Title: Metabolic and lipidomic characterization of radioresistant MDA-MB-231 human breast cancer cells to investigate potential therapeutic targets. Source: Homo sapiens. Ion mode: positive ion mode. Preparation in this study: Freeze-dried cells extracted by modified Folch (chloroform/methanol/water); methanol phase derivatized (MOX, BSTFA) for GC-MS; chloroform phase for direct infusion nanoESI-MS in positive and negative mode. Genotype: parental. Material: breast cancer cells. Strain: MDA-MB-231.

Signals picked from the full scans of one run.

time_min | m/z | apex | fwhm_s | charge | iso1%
1.20 | 795.6 | 1.9e4 | 6 | - | -
1.20 | 841.4 | 1.8e4 | 3 | - | -
1.20 | 623.9 | 1.7e4 | 4 | - | -
1.20 | 813.5 | 1.7e4 | 4 | - | -
1.20 | 1014.2 | 3.3e4 | 3 | - | -
1.20 | 593.6 | 2.3e4 | 5 | - | -
1.20 | 504.6 | 2.1e4 | 11 | - | -
1.20 | 606.9 | 1.8e4 | 1 | - | -
1.20 | 733.8 | 2.7e4 | 1 | - | -
1.20 | 607.0 | 2.3e4 | 4 | - | -
1.20 | 776.6 | 1.9e4 | 5 | - | -
1.20 | 835.6 | 1.8e4 | 9 | - | -
1.20 | 826.5 | 1.7e4 | 3 | - | -
1.21 | 799.8 | 3.1e4 | 7 | - | -
1.21 | 623.0 | 2.3e4 | 4 | - | -
1.21 | 840.8 | 1.8e4 | 5 | - | -
1.21 | 817.8 | 3.0e4 | 8 | - | -
1.21 | 784.7 | 2.7e4 | 1 | - | -
1.21 | 792.4 | 2.2e4 | 3 | 1 | 67
1.21 | 895.0 | 2.1e4 | 3 | - | -
1.21 | 600.8 | 2.0e4 | 12 | - | -
1.21 | 580.0 | 1.8e4 | 4 | - | -
1.21 | 826.7 | 2.4e4 | 4 | - | -
1.21 | 744.5 | 2.4e4 | 9 | - | -
1.21 | 746.9 | 2.2e4 | 1 | - | -
1.21 | 834.5 | 2.2e4 | 1 | - | -
1.21 | 1033.8 | 2.1e4 | 6 | - | -
1.21 | 772.6 | 1.9e4 | 7 | - | -
1.21 | 793.2 | 1.9e4 | 1 | - | -
1.21 | 642.3 | 1.8e4 | 10 | - | -
1.21 | 634.5 | 1.8e4 | 4 | - | -
1.21 | 828.8 | 1.7e4 | 6 | - | -
1.21 | 1043.6 | 2.4e4 | 5 | - | -
1.21 | 808.7 | 2.2e4 | 2 | - | -
1.21 | 746.3 | 2.1e4 | 3 | - | -
1.21 | 790.0 | 2.1e4 | 1 | - | -
1.21 | 747.5 | 2.0e4 | 6 | - | -
1.21 | 1042.3 | 2.0e4 | 3 | - | -
1.21 | 533.1 | 1.9e4 | 3 | - | -
1.21 | 733.2 | 1.7e4 | 1 | - | -
1.21 | 782.5 | 3.1e4 | 8 | - | -
1.21 | 823.2 | 2.2e4 | 12 | - | -
1.21 | 606.7 | 2.0e4 | 4 | - | -
1.21 | 631.1 | 2.0e4 | 5 | - | -
1.21 | 1040.4 | 2.0e4 | 2 | 1 | 89
1.21 | 633.1 | 1.9e4 | 6 | - | -
1.21 | 798.3 | 1.9e4 | 1 | - | -
1.22 | 578.5 | 3.4e4 | 3 | - | -
1.22 | 592.8 | 3.3e4 | 12 | - | -
1.22 | 576.5 | 2.9e4 | 5 | - | -
1.22 | 812.7 | 2.0e4 | 6 | - | -
1.22 | 724.5 | 1.9e4 | 2 | - | -
1.22 | 813.4 | 1.8e4 | 10 | - | -
1.22 | 943.8 | 1.7e4 | 1 | - | -
1.22 | 585.2 | 2.6e4 | 8 | - | -
1.22 | 629.1 | 2.3e4 | 5 | - | -
1.22 | 848.3 | 2.0e4 | 4 | - | -
1.22 | 835.7 | 1.9e4 | 8 | - | -
1.22 | 789.2 | 3.3e4 | 1 | - | -
1.22 | 805.1 | 3.0e4 | 8 | - | -
1.22 | 782.7 | 2.8e4 | 5 | - | -
1.22 | 774.7 | 2.3e4 | 4 | - | -
1.22 | 703.4 | 2.3e4 | 10 | - | -
1.22 | 584.7 | 1.9e4 | 6 | - | -
1.22 | 508.6 | 3.3e4 | 2 | - | -
1.22 | 721.5 | 2.6e4 | 3 | 1 | 55
1.22 | 748.4 | 2.1e4 | 2 | - | -
1.22 | 1086.3 | 2.0e4 | 3 | - | -
1.22 | 614.3 | 1.8e4 | 1 | - | -
1.22 | 1057.5 | 1.7e4 | 4 | - | -
1.22 | 798.9 | 2.4e4 | 10 | - | -
1.22 | 654.8 | 1.7e4 | 1 | - | -
1.23 | 810.5 | 2.7e4 | 8 | 1 | 71
1.23 | 578.2 | 2.6e4 | 3 | - | -
1.23 | 591.8 | 2.4e4 | 13 | - | -
1.23 | 822.7 | 2.3e4 | 2 | - | -
1.23 | 763.3 | 1.8e4 | 9 | - | -
1.23 | 577.7 | 1.8e4 | 3 | - | -
1.23 | 1009.9 | 3.3e4 | 3 | - | -
1.23 | 820.4 | 3.2e4 | 3 | - | -
1.23 | 592.4 | 3.0e4 | 8 | - | -
1.23 | 986.2 | 2.1e4 | 5 | 1 | 74
1.23 | 1059.5 | 2.0e4 | 2 | - | -
1.23 | 1071.2 | 1.9e4 | 3 | - | -
1.23 | 759.3 | 2.6e4 | 3 | - | -
1.23 | 1056.2 | 1.9e4 | 8 | - | -
1.23 | 613.0 | 2.6e4 | 9 | - | -
1.23 | 596.0 | 2.4e4 | 8 | - | -
1.23 | 985.4 | 2.3e4 | 10 | - | -
1.23 | 593.3 | 2.1e4 | 2 | - | -
1.23 | 794.5 | 1.7e4 | 4 | - | -
1.23 | 1169.3 | 1.7e4 | 3 | - | -
1.23 | 795.5 | 1.7e4 | 5 | - | -
1.24 | 532.1 | 3.3e4 | 10 | - | -
1.24 | 820.9 | 3.2e4 | 14 | - | -
1.24 | 641.3 | 2.5e4 | 6 | - | -
1.24 | 719.6 | 1.8e4 | 1 | - | -
1.24 | 590.6 | 1.8e4 | 2 | - | -
1.24 | 596.6 | 1.7e4 | 2 | - | -
1.24 | 610.5 | 3.5e4 | 8 | - | -
